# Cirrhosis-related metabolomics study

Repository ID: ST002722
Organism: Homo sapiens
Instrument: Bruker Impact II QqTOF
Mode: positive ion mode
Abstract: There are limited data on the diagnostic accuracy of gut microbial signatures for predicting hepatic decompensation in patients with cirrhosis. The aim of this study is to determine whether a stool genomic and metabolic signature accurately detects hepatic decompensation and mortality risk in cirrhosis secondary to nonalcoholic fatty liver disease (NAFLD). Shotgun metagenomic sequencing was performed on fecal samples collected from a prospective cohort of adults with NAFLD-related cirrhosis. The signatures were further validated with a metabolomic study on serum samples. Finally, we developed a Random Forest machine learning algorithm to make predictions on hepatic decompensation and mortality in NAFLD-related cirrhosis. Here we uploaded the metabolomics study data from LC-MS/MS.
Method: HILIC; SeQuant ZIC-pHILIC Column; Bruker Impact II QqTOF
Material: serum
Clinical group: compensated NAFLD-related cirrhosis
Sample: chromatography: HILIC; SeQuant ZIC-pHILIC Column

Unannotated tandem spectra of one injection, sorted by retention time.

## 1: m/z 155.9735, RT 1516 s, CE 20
98.9757 999

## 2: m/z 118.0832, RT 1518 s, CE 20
118.0863 999

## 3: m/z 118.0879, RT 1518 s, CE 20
118.0872 999

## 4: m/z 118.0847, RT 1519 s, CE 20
118.0875 999

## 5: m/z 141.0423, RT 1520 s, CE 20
83.0214 999

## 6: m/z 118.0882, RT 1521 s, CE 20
72.0808 528
118.0869 999

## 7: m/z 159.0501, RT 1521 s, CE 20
98.9755 999

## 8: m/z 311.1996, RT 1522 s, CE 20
311.1997 999

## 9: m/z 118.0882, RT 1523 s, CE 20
118.0871 999

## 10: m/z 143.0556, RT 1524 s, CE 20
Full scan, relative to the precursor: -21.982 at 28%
83.0215 999

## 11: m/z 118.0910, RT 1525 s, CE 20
118.0870 999

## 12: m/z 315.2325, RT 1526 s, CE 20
315.2329 999
